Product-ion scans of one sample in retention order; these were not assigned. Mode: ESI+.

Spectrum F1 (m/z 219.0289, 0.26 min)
219.0287 (100), 149.9931 (39), 82.9458 (15), 151.9915 (7), 151.9522 (6), 90.9766 (6), 120.0060 (3), 78.9558 (3), 149.9447 (3), 204.0938 (2), 150.9813 (2)

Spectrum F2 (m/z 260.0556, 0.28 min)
260.0550 (100), 122.9255 (15), 214.0110 (4), 191.0857 (3), 124.9272 (2), 225.0641 (2), 144.0998 (2), 147.0813 (1), 194.1916 (1), 134.0207 (1), 167.9842 (1), 221.1067 (1), 156.0200 (1), 106.9490 (1), 133.0613 (1), 195.9182 (1), 191.0403 (1), 232.0190 (1), 244.0948 (1), 112.0925 (1), 205.0569 (1), 163.9857 (1)

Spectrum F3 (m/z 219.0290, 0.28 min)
219.0280 (100), 177.0648 (47), 150.0125 (29), 130.0842 (21), 203.0437 (20), 201.1078 (18), 200.1101 (17), 86.9765 (14), 144.0336 (14), 152.0247 (14), 149.9912 (13), 177.0934 (13), 90.9799 (11), 105.1125 (11), 126.0588 (11), 202.0587 (11), 130.0528 (11), 147.1094 (10), 120.0051 (8), 159.0450 (8), 159.0602 (8)

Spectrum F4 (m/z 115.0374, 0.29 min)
115.0376 (100), 86.0711 (5)

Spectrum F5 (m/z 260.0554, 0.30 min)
260.0555 (100), 147.1159 (5), 147.0792 (4), 129.1053 (2), 148.0601 (1), 116.0713 (1), 173.1006 (1), 187.1057 (1), 243.1485 (1), 158.0930 (1), 258.1566 (1), 122.9263 (1), 132.0796 (1), 243.1973 (1), 219.1235 (1), 148.0037 (1), 171.1205 (1), 86.0989 (1), 194.0025 (1), 258.1150 (1), 80.8683 (1), 159.1149 (1)

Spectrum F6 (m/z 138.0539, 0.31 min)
121.0413 (100), 138.0533 (96), 95.0596 (6), 93.0459 (4), 122.0646 (3), 114.0864 (3), 119.0375 (3), 121.0695 (3), 122.0442 (3), 119.0190 (2)

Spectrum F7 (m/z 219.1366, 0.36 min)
219.1382 (100), 86.0957 (41), 173.1286 (24), 85.0300 (14), 186.0762 (12), 120.0678 (11), 175.0912 (11), 201.1243 (9), 84.0809 (8), 155.1201 (8), 177.0133 (7), 144.1031 (7), 142.0301 (7), 159.0800 (6), 195.0028 (6), 118.0833 (6), 101.0757 (6), 110.0716 (6), 202.1207 (6), 173.0648 (6), 130.0502 (5), 136.0661 (5)

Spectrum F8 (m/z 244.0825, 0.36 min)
244.0833 (100), 112.0502 (43), 228.1356 (18), 113.0355 (18), 147.0769 (16), 130.0909 (12), 129.1024 (11), 183.1144 (9), 227.1073 (9), 84.0353 (9), 175.1186 (9), 132.1018 (8), 229.1259 (7), 229.0982 (7), 110.0275 (7), 218.1544 (7), 125.0391 (6), 171.0667 (6), 113.0561 (6), 191.0888 (6), 211.1053 (6), 203.0804 (5)

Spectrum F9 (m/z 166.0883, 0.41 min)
120.0814 (100), 84.9595 (23), 123.0442 (15), 121.0819 (13), 131.0462 (8), 143.9982 (7), 93.9084 (7), 147.0426 (6), 119.0387 (6), 149.0539 (6), 120.0236 (5), 152.9901 (5), 75.0258 (4), 148.0408 (4), 128.8441 (4), 85.0846 (3), 150.0211 (3), 162.0048 (3), 81.0710 (3), 84.9415 (3), 118.0633 (3), 151.1001 (3)

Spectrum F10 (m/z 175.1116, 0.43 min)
175.1100 (100), 129.1036 (70), 84.0456 (38), 118.0860 (31), 115.0878 (24), 132.9588 (22), 159.0740 (21), 130.0885 (20), 133.0229 (20), 120.0667 (17), 130.1007 (17), 134.0569 (17), 142.0939 (16), 157.0614 (15), 128.0205 (15), 102.9694 (14), 159.0520 (14), 166.9843 (14), 133.0455 (13), 137.0159 (13), 113.0690 (13), 156.9830 (13)

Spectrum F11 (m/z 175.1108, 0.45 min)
175.1127 (100), 159.0791 (58), 129.1051 (29), 130.0507 (25), 130.0860 (17), 118.0910 (15), 134.0387 (11), 158.0929 (11), 159.0036 (11), 112.0883 (10), 100.9895 (9), 84.9594 (8), 116.0352 (8), 157.0981 (8), 114.0560 (8), 105.0446 (8), 84.0435 (7), 158.0473 (7), 147.1120 (7), 160.0736 (7), 131.0056 (6), 111.0428 (4)

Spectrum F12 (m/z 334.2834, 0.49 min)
332.2629 (100), 334.2821 (90), 149.1349 (50), 159.1109 (46), 332.2222 (42), 175.0853 (38), 297.6730 (32), 148.0890 (31), 316.1766 (31), 250.9934 (30), 183.0155 (29), 240.0214 (28), 253.1468 (28), 272.2500 (27), 315.2646 (27), 215.1337 (26), 278.2126 (26), 105.0704 (25), 202.0842 (25), 313.2600 (25), 85.0272 (25), 142.0804 (25)

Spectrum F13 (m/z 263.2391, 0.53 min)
263.2428 (100), 246.1345 (59), 122.0713 (50), 83.0852 (33), 132.1030 (29), 245.2278 (29), 192.0322 (22), 86.0961 (21), 110.0736 (21), 107.0927 (20), 144.0561 (19), 129.1433 (18), 164.1191 (16), 104.0359 (15), 166.0950 (15), 240.1635 (15), 261.2011 (15), 93.0730 (14), 149.1326 (14), 123.1205 (14), 193.0413 (14), 81.0716 (13)

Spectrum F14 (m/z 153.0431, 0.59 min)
153.0418 (100), 80.0116 (9), 84.0799 (8), 148.9692 (8), 110.0304 (8), 129.1017 (8), 136.0129 (7), 95.0495 (6)

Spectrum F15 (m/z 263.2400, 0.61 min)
263.2404 (100), 246.1363 (26), 247.2424 (22), 95.0866 (19), 163.1522 (18), 147.1178 (17), 132.1004 (16), 245.2283 (14), 247.0801 (13), 135.1209 (11), 137.1325 (11), 167.0266 (11), 132.0840 (10), 190.0492 (10), 149.1318 (10), 152.9559 (10), 171.0015 (9), 79.0552 (9), 82.0256 (9), 86.0978 (9), 111.1098 (9), 245.0336 (9)

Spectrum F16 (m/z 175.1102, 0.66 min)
175.1101 (100), 129.1030 (64), 118.0881 (28), 84.0437 (27), 159.0709 (18), 130.0495 (14), 158.0827 (13), 149.0080 (11), 157.0945 (11), 141.0958 (11), 142.9662 (10), 84.0814 (10), 84.9549 (10), 88.0419 (9), 140.0744 (9), 158.9949 (9), 132.9599 (7), 130.0861 (7), 131.0043 (7), 116.9905 (7), 159.0907 (7), 131.0298 (6)

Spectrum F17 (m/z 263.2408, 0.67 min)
83.0863 (100), 135.1183 (90), 132.1034 (76), 246.1369 (75), 230.1498 (66), 247.2388 (65), 122.0739 (59), 177.1653 (55), 245.2254 (55), 200.1184 (51), 124.0463 (47), 168.0666 (47), 87.0456 (42), 84.0436 (34), 86.0969 (34), 228.1223 (34), 95.0903 (32), 215.0092 (31), 221.1599 (31), 117.0699 (30), 244.1313 (30), 261.0137 (30)

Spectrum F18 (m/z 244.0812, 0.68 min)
244.0815 (100), 113.0367 (78), 228.1374 (57), 84.0814 (37), 229.1197 (35), 133.0520 (23), 123.1198 (21), 116.9885 (16), 175.1519 (15), 147.1296 (15), 183.1330 (15), 210.1071 (15), 102.0564 (14), 157.1129 (14), 203.1862 (14), 161.1421 (12), 225.1300 (12), 84.0489 (12), 182.9831 (12), 198.0112 (12), 200.1404 (12), 212.1465 (12)

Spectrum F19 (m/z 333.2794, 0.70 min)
333.2784 (100), 331.2647 (65), 147.1194 (20), 187.1156 (16), 129.1020 (16), 157.1354 (14), 157.0778 (11), 331.2181 (10), 119.0883 (10), 130.0665 (9), 314.3058 (9), 313.0531 (9), 189.0452 (8), 189.1184 (8), 281.0739 (8), 97.0973 (8), 97.0644 (7), 130.0468 (7), 219.0933 (7), 199.0583 (7), 242.1130 (7), 146.0656 (7)

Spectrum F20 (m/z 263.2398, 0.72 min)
263.2398 (100), 246.1360 (20), 81.0722 (18), 228.1208 (17), 118.0797 (16), 97.0650 (16), 230.1584 (15), 245.1501 (15), 181.1566 (13), 192.1053 (13), 221.1517 (11), 245.2298 (11), 182.9991 (11), 212.9822 (11), 86.0971 (10), 175.1174 (10), 200.0940 (10), 229.1518 (10), 232.1203 (10), 179.1836 (10), 83.0850 (9), 121.0358 (9)

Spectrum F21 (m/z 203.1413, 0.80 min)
203.1420 (100), 86.0954 (68), 132.1051 (19), 157.1361 (15), 168.0642 (11), 126.0574 (9), 192.1314 (8), 159.1141 (8), 187.1027 (7), 186.0752 (6), 158.1211 (6), 87.0964 (6), 127.0391 (5), 129.1024 (5), 130.0969 (5), 195.0182 (5), 187.0653 (5), 138.0583 (5), 141.9698 (5), 194.1366 (5), 161.0286 (5), 189.1344 (5)

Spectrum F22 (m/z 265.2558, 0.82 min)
265.2536 (100), 246.1362 (36), 218.1389 (29), 200.1290 (28), 95.0867 (26), 247.2448 (26), 136.0646 (24), 151.1489 (19), 228.1319 (18), 120.0837 (17), 123.0619 (17), 83.0875 (16), 248.1059 (15), 133.1060 (14), 132.9584 (13), 185.0883 (13), 223.1570 (13), 146.0057 (12), 190.1712 (12), 162.9997 (12), 195.1717 (12), 182.1152 (11)

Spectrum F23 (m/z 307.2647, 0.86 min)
263.2393 (100), 245.2255 (80), 109.1027 (43), 135.1187 (41), 95.0855 (34), 179.1838 (33), 163.1507 (28), 83.0851 (26), 125.0968 (24), 81.0688 (21), 97.1028 (20), 139.1110 (19), 221.2265 (19), 79.0530 (18), 307.2663 (15), 119.0866 (14), 84.0810 (14), 165.1643 (14), 149.1375 (13), 136.1245 (13), 173.1261 (12), 151.1106 (12)

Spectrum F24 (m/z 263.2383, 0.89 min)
263.2372 (100), 246.1360 (47), 245.2281 (28), 200.1290 (24), 175.1524 (23), 109.0991 (20), 230.1293 (17), 166.0924 (16), 136.1172 (14), 86.0961 (13), 117.0745 (13), 246.1023 (13), 222.0463 (12), 218.1382 (12), 247.2523 (12), 151.1509 (11), 198.1364 (11), 199.0114 (11), 84.9567 (10), 93.0223 (10), 139.1130 (10), 182.0813 (10)

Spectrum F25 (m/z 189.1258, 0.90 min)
189.1279 (100), 86.0951 (56), 87.1011 (22), 131.0026 (19), 132.1038 (18), 147.1122 (18), 142.9599 (12), 146.9953 (12), 173.1173 (9), 143.1215 (9), 120.0844 (8), 126.0535 (8), 130.0883 (8), 159.9727 (8), 164.0660 (7), 166.0866 (7), 144.1051 (7), 149.0134 (6), 97.9686 (6), 143.9978 (6), 155.0733 (5), 134.9921 (5)

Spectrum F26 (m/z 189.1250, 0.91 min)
189.1273 (100), 86.0957 (86), 132.1007 (36), 170.0831 (22), 143.1192 (19), 76.0423 (15), 156.1138 (14), 155.0752 (11), 133.1001 (10), 171.1134 (10), 84.0804 (10), 162.0113 (10), 166.0878 (10), 81.0701 (9), 179.0216 (9), 84.9558 (9), 147.1130 (9), 146.0598 (8), 124.0471 (8), 142.0887 (8), 144.1187 (8), 87.0983 (7)

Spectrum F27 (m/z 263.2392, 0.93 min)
263.2408 (100), 247.2432 (38), 245.2302 (36), 200.1286 (31), 109.1035 (29), 107.0909 (29), 218.1457 (24), 145.0645 (23), 228.1253 (21), 121.0977 (17), 246.1314 (17), 179.1803 (15), 86.0954 (15), 225.0985 (15), 152.0180 (14), 102.0285 (14), 147.1222 (12), 97.0671 (12), 122.0721 (12), 123.1236 (12), 112.9942 (11), 133.0985 (11)

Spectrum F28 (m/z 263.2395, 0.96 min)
263.2419 (100), 247.2445 (41), 246.1298 (27), 245.2365 (24), 135.1177 (22), 131.0589 (18), 228.1164 (18), 231.0514 (17), 244.1417 (17), 229.1264 (16), 95.0853 (15), 163.1499 (15), 149.1403 (13), 203.1447 (13), 87.0991 (13), 163.0424 (13), 130.0581 (12), 247.0494 (12), 136.0731 (12), 200.1320 (12), 201.0973 (12), 99.0454 (11)

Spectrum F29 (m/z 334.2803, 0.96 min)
332.2633 (100), 334.2807 (80), 201.1260 (46), 121.1039 (25), 332.1901 (22), 287.2425 (22), 81.0714 (21), 87.0555 (21), 325.2601 (19), 158.0636 (19), 83.0819 (18), 255.1287 (17), 185.1333 (16), 216.1043 (16), 228.1338 (16), 95.0842 (15), 104.0788 (15), 109.1015 (15), 115.0393 (14), 282.9790 (14), 332.1565 (14), 189.1241 (14)

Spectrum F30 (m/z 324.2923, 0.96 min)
263.2379 (100), 245.2283 (71), 309.2800 (63), 95.0851 (31), 161.1349 (26), 163.1497 (20), 121.1027 (19), 179.1830 (19), 81.0694 (18), 109.1008 (17), 175.1521 (17), 149.1335 (17), 189.1684 (16), 307.2668 (16), 83.0850 (16), 135.1190 (15), 137.1341 (15), 264.2428 (15), 111.1165 (14), 167.1453 (13), 157.0788 (12), 165.1299 (11)

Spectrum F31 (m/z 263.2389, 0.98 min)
263.2354 (100), 245.2288 (51), 244.0657 (34), 95.0872 (31), 247.2427 (30), 135.1199 (29), 107.0931 (26), 121.0991 (24), 246.1387 (24), 143.1246 (23), 156.0479 (23), 127.0801 (22), 246.2289 (21), 92.9775 (20), 157.0213 (18), 165.1726 (18), 204.8532 (18), 246.1899 (18), 115.0745 (17), 87.1002 (16), 164.0842 (16), 171.0531 (16)

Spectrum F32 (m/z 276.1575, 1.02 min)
86.0971 (100), 159.0766 (59), 258.1462 (55), 175.1257 (52), 198.1003 (40), 257.1511 (35), 274.1965 (33), 145.0625 (28), 201.1272 (28), 189.1255 (26), 85.0851 (25), 143.1120 (25), 220.1306 (25), 104.0447 (24), 247.0531 (24), 144.1214 (23), 173.1300 (23), 217.0503 (22), 260.1515 (22), 267.1123 (21), 148.0651 (20), 176.1529 (20)

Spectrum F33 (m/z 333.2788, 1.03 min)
333.2806 (100), 331.2620 (86), 86.0974 (16), 116.0701 (11), 314.3176 (9), 289.2654 (9), 175.1468 (9), 219.1277 (8), 229.1217 (7), 201.0952 (7), 129.0700 (7), 301.0777 (7), 164.9863 (7), 167.0327 (7), 216.0618 (7), 176.1147 (6), 188.0859 (6), 155.1166 (6), 190.1260 (6), 318.0982 (6), 288.9131 (6), 197.9958 (6)

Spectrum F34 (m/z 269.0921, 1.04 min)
137.0470 (100), 136.0625 (35), 182.0793 (21), 223.1015 (14), 152.0582 (10), 224.1195 (8), 138.0531 (7), 251.1096 (7), 180.0804 (7), 250.1310 (7), 93.0441 (6), 165.0146 (6), 122.1084 (6), 227.9605 (6), 167.0220 (6), 98.0642 (6), 112.0264 (6), 129.1060 (5), 156.0811 (5), 165.0595 (5), 252.1599 (5), 126.0644 (5)

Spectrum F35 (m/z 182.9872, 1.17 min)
159.9714 (100), 141.9592 (55), 160.9701 (24), 86.0964 (23), 113.9631 (23), 165.0579 (16), 98.9754 (10), 164.9509 (9), 119.0513 (9), 159.9483 (9), 141.9267 (8), 176.9889 (8), 123.9856 (8), 124.0179 (8), 177.9843 (8), 179.9863 (8), 84.9593 (7), 114.9675 (7), 139.0941 (7), 142.9606 (7), 97.9604 (6), 147.0482 (6)

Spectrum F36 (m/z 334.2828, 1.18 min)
332.2690 (100), 334.2800 (63), 163.1491 (39), 201.1212 (33), 287.2826 (28), 317.1640 (23), 148.0586 (23), 161.1355 (22), 225.0742 (22), 291.2890 (22), 187.1467 (21), 215.1474 (20), 240.2460 (20), 317.1258 (20), 324.1075 (18), 229.1242 (17), 118.0724 (17), 255.1100 (17), 217.0816 (15), 315.1703 (15), 150.1407 (15), 201.0835 (15)

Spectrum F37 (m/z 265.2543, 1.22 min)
265.2547 (100), 97.1010 (28), 263.2444 (23), 247.2428 (23), 184.1407 (21), 125.1297 (21), 247.1523 (19), 133.0335 (18), 122.0955 (15), 199.1100 (15), 122.0716 (14), 150.9522 (14), 152.0601 (14), 170.9646 (14), 205.1953 (12), 107.0869 (12), 148.0768 (12), 229.1105 (12), 93.0718 (11), 97.0650 (11), 175.0314 (11), 102.0552 (11)

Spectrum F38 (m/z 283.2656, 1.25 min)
257.2518 (100), 152.0579 (91), 283.2664 (74), 219.2141 (36), 97.1019 (31), 237.2221 (28), 275.2584 (22), 182.0840 (22), 83.0855 (19), 135.0335 (18), 123.1176 (17), 135.1187 (15), 258.2465 (15), 93.0685 (13), 111.1143 (13), 120.0799 (13), 103.0793 (13), 136.0779 (13), 149.1354 (13), 238.2329 (12), 264.2430 (12), 101.0628 (11)

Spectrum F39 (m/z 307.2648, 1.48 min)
263.2405 (100), 245.2270 (68), 95.0867 (31), 109.1025 (30), 135.1183 (29), 81.0698 (27), 307.2628 (23), 123.1177 (20), 111.1177 (18), 133.1007 (18), 165.1653 (16), 163.1477 (16), 179.1810 (15), 97.0983 (15), 83.0862 (14), 219.2142 (14), 239.2091 (13), 264.2365 (12), 129.1033 (11), 207.1810 (10), 97.0647 (10), 107.0854 (9)

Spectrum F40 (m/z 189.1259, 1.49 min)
143.1190 (100), 132.1039 (71), 189.1258 (67), 86.0968 (42), 87.0994 (17), 171.1166 (13), 144.1226 (10), 172.1263 (6), 141.1082 (6), 169.1321 (6), 144.0014 (6), 157.1157 (6), 167.0615 (6), 105.0479 (5), 146.1055 (5), 156.1101 (5), 131.9124 (4), 170.0657 (4), 180.9763 (4), 160.0422 (4), 165.1046 (4), 100.0738 (4)

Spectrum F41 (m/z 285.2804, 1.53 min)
285.2794 (100), 257.2510 (86), 188.0727 (40), 97.0668 (29), 85.1008 (27), 146.0592 (21), 107.0854 (19), 258.2521 (18), 95.0867 (18), 86.0950 (17), 171.1472 (16), 238.2317 (16), 89.0594 (15), 173.1371 (15), 182.0900 (15), 283.2639 (14), 141.1086 (14), 213.1331 (13), 122.1053 (13), 189.1235 (12), 237.0631 (12), 103.0751 (12)

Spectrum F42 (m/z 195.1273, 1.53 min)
186.1216 (100), 147.1146 (66), 86.0966 (55), 195.1238 (46), 130.0894 (33), 135.0455 (32), 129.1028 (28), 84.0422 (14), 173.9844 (13), 183.1277 (12), 142.0988 (11), 167.0764 (11), 113.0600 (10), 129.0667 (9), 111.9821 (9), 119.0152 (9), 131.0713 (9), 155.9750 (8), 170.9703 (8), 175.9947 (8), 85.0637 (8), 103.0055 (8)

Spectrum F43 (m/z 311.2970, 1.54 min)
311.2974 (100), 265.2564 (88), 83.0860 (51), 247.2438 (48), 149.1336 (31), 95.0861 (28), 135.1198 (28), 263.2383 (27), 121.1018 (27), 109.1019 (24), 81.0701 (24), 125.0958 (20), 266.2577 (17), 97.1015 (17), 136.0771 (17), 93.0707 (15), 111.1186 (15), 84.0808 (15), 97.0648 (15), 213.1258 (14), 107.0870 (13), 111.0783 (13)

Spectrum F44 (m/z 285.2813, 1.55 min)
257.2495 (100), 285.2843 (85), 111.1178 (23), 116.0713 (23), 175.1217 (22), 204.1014 (22), 188.0784 (21), 258.2470 (20), 154.0770 (19), 283.2642 (18), 186.1309 (18), 185.1584 (17), 155.0260 (14), 129.1036 (13), 150.0557 (13), 205.1009 (13), 109.0661 (13), 159.0867 (13), 153.0400 (13), 189.0776 (13), 203.2316 (13), 182.1584 (12)

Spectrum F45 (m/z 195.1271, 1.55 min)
195.1258 (100), 130.0860 (77), 186.1203 (62), 86.0956 (61), 135.0478 (57), 84.0798 (46), 129.1062 (45), 147.1130 (38), 193.1363 (35), 173.9859 (34), 183.1192 (24), 174.1314 (19), 87.0988 (17), 150.0230 (16), 148.0135 (15), 121.0249 (14), 147.8711 (14), 182.0375 (14), 129.0656 (13), 109.1016 (13), 136.0762 (12), 133.0319 (12)

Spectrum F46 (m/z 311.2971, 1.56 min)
311.2968 (100), 265.2538 (64), 247.2459 (42), 245.2302 (21), 263.2414 (21), 149.1325 (19), 121.1030 (19), 213.1247 (19), 83.0858 (18), 135.1193 (15), 165.1683 (14), 266.2620 (14), 109.1032 (13), 84.0811 (13), 111.1153 (12), 81.0700 (12), 136.0797 (12), 139.1140 (11), 95.0872 (11), 163.1490 (10), 147.1163 (10), 129.1015 (10)

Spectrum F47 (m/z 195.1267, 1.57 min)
195.1242 (100), 147.1140 (72), 186.1204 (50), 86.0963 (48), 129.1031 (40), 135.0452 (40), 84.0443 (38), 187.1213 (24), 84.0819 (24), 155.9770 (18), 130.0856 (18), 150.0942 (12), 193.1361 (12), 175.1186 (11), 101.1047 (10), 87.0991 (10), 102.0613 (10), 130.0609 (9), 159.0692 (9), 183.9172 (9), 171.9959 (8), 150.9672 (8)

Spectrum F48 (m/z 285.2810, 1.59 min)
285.2829 (100), 257.2506 (60), 219.2109 (27), 188.0733 (26), 103.0772 (25), 269.0654 (25), 132.0809 (19), 147.0825 (19), 83.0861 (19), 205.1032 (19), 199.1423 (19), 146.0601 (18), 227.1033 (18), 189.1163 (17), 201.1270 (16), 283.2599 (16), 247.9842 (16), 129.1023 (15), 197.0644 (15), 84.0429 (15), 157.0953 (15), 169.0787 (15)

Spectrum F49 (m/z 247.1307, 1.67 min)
132.1032 (100), 247.1340 (58), 201.1260 (43), 86.0964 (39), 229.1177 (35), 200.1441 (24), 141.1032 (21), 88.0415 (19), 127.0825 (15), 143.1164 (15), 188.1075 (14), 212.0941 (14), 133.1021 (12), 238.1676 (12), 121.1006 (11), 187.1072 (11), 114.1067 (11), 133.0343 (11), 159.0838 (10), 238.1475 (10), 245.1345 (10), 94.0740 (9)

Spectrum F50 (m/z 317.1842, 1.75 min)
201.1254 (100), 116.0703 (94), 317.1841 (65), 86.0973 (61), 187.0721 (54), 213.1607 (53), 215.1405 (50), 173.1295 (46), 200.1426 (35), 229.1201 (34), 186.0887 (34), 132.1010 (32), 300.1535 (28), 159.0791 (28), 185.1660 (25), 228.1375 (25), 171.1167 (22), 183.1196 (18), 141.0678 (16), 201.0861 (16), 102.0546 (15), 189.1274 (15)

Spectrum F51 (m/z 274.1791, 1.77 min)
185.1303 (100), 157.1347 (88), 274.1823 (55), 86.0974 (35), 203.1411 (20), 186.1324 (18), 116.0694 (18), 256.1331 (18), 129.1029 (17), 132.1006 (16), 156.0495 (15), 203.0998 (13), 214.0667 (12), 145.0636 (12), 113.0782 (11), 84.0817 (11), 244.1726 (11), 138.0532 (10), 259.1449 (10), 140.0730 (10), 231.1418 (10), 102.0548 (9)

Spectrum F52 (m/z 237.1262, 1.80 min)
166.0890 (100), 237.1260 (78), 120.0821 (72), 86.0951 (14), 84.0819 (12), 129.1031 (11), 175.1198 (8), 167.0915 (8), 193.1407 (7), 191.1189 (7), 219.1234 (7), 221.0882 (7), 155.0754 (6), 209.0947 (6), 185.1361 (6), 84.0463 (5), 123.0539 (5), 111.0820 (5), 162.0493 (5), 177.1137 (5), 102.0553 (5), 148.0649 (5)

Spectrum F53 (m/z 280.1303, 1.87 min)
200.0725 (100), 263.1035 (88), 120.0807 (68), 246.0768 (62), 166.0871 (61), 175.0896 (49), 262.1187 (47), 136.0763 (42), 221.0931 (38), 116.0689 (37), 99.0815 (30), 141.0638 (28), 86.0965 (27), 104.0543 (26), 157.0686 (22), 87.0568 (22), 167.0917 (22), 110.0684 (21), 149.0236 (20), 226.1106 (20), 177.1125 (19), 272.1357 (19)

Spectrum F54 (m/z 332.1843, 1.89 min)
86.0959 (100), 213.1621 (89), 185.1671 (65), 132.1022 (47), 187.1090 (44), 221.0959 (36), 214.1195 (35), 215.1065 (32), 243.1389 (29), 116.0729 (26), 155.0828 (23), 200.1060 (23), 330.2093 (22), 314.1725 (22), 175.0890 (22), 313.1864 (20), 186.1244 (19), 214.1634 (19), 173.0951 (17), 203.1423 (17), 219.1348 (15), 129.1084 (14)

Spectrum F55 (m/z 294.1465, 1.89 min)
277.1212 (100), 120.0802 (48), 86.0965 (46), 276.1353 (33), 166.0892 (27), 84.0438 (25), 231.1158 (24), 278.1185 (16), 294.1458 (13), 182.0860 (11), 84.0792 (9), 116.0736 (8), 146.0630 (7), 167.0929 (7), 232.1094 (7), 279.0886 (6), 130.0497 (5), 284.1352 (5), 148.0490 (5), 213.1069 (5), 186.0935 (4), 203.1624 (4)

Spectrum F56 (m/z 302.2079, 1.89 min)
185.1665 (100), 213.1617 (88), 159.1143 (80), 187.1116 (79), 116.0701 (71), 173.0951 (68), 86.0956 (49), 110.0726 (46), 123.1183 (34), 189.1254 (23), 145.0993 (21), 203.1430 (18), 117.0765 (17), 285.1416 (17), 300.1893 (17), 286.1744 (16), 118.0884 (16), 169.0617 (15), 129.1029 (15), 185.1266 (15), 292.1658 (15), 88.0388 (15)

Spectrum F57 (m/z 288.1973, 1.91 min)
171.1147 (100), 132.1033 (49), 159.0796 (47), 129.1038 (33), 116.0702 (32), 143.1186 (31), 229.1558 (30), 213.1637 (30), 86.0946 (29), 175.1241 (27), 189.1214 (22), 146.0634 (22), 128.1078 (21), 219.1337 (20), 271.1732 (19), 147.1154 (17), 201.1295 (16), 172.0901 (15), 126.0890 (14), 130.0665 (13), 155.0268 (13), 282.0864 (12)

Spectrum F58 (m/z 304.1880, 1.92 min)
213.1634 (100), 159.1142 (97), 86.0966 (79), 110.0726 (71), 185.1665 (70), 173.0940 (69), 187.1115 (65), 302.1989 (50), 116.0711 (42), 145.0968 (34), 214.1638 (32), 132.1034 (31), 114.0936 (26), 186.1714 (25), 233.1505 (25), 150.0588 (23), 189.1259 (22), 129.1022 (22), 302.6861 (19), 130.0500 (18), 120.0837 (17), 127.0878 (16)

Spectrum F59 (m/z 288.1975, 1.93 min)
143.1194 (100), 171.1142 (99), 175.1209 (66), 159.0800 (66), 271.1711 (47), 132.1017 (45), 86.0969 (42), 110.0745 (37), 129.1026 (36), 84.0795 (32), 173.0896 (31), 116.0715 (30), 130.0665 (29), 169.0894 (29), 219.1407 (25), 166.0886 (25), 155.0842 (24), 126.0928 (24), 120.0649 (23), 242.0988 (23), 286.1953 (23), 189.1222 (22)

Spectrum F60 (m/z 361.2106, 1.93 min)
361.2069 (100), 343.2000 (65), 86.0965 (61), 213.1624 (57), 200.1305 (54), 227.1785 (49), 309.1827 (41), 132.1008 (41), 116.0714 (38), 327.1940 (37), 359.2326 (34), 344.1839 (34), 119.0845 (33), 231.1012 (30), 133.0612 (28), 233.1551 (27), 203.1057 (24), 244.1422 (24), 129.1030 (24), 345.2006 (22), 189.1248 (22), 230.1108 (22)

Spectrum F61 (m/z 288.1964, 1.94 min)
171.1147 (100), 143.1191 (45), 86.0958 (34), 271.1769 (24), 175.1188 (22), 213.1620 (20), 189.1225 (20), 172.1166 (16), 116.0729 (15), 84.0796 (15), 134.0669 (13), 132.1035 (12), 141.0732 (12), 100.0745 (11), 144.1207 (11), 219.1333 (11), 183.1255 (10), 272.1028 (10), 252.0772 (10), 127.0868 (10), 131.0842 (10), 113.0718 (9)

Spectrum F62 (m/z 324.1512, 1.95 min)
324.1510 (100), 213.1267 (84), 306.1383 (64), 159.0788 (43), 289.1145 (43), 166.0872 (40), 120.0793 (38), 211.1434 (38), 183.1508 (31), 307.1418 (29), 185.1166 (28), 86.0945 (23), 131.0841 (22), 183.1017 (19), 322.1319 (18), 121.1011 (18), 167.1111 (17), 162.1057 (14), 205.1037 (14), 85.0251 (13), 167.1453 (13), 106.0514 (13)

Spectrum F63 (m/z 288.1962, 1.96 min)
143.1194 (100), 171.1141 (86), 172.1185 (46), 286.1763 (37), 116.0714 (28), 159.0785 (25), 129.1060 (20), 112.0861 (18), 279.1591 (18), 118.0867 (17), 126.0906 (16), 136.0745 (16), 217.1570 (16), 189.1259 (16), 241.0685 (16), 86.0966 (15), 272.1059 (13), 264.1656 (13), 158.1009 (12), 271.1617 (12), 146.0624 (12), 131.0840 (12)

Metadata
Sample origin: Mus musculus
Mass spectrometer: maXis
Preparation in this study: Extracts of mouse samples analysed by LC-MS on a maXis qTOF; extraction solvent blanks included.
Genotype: Cd8a knockout
Model: MUP-uPA
Study: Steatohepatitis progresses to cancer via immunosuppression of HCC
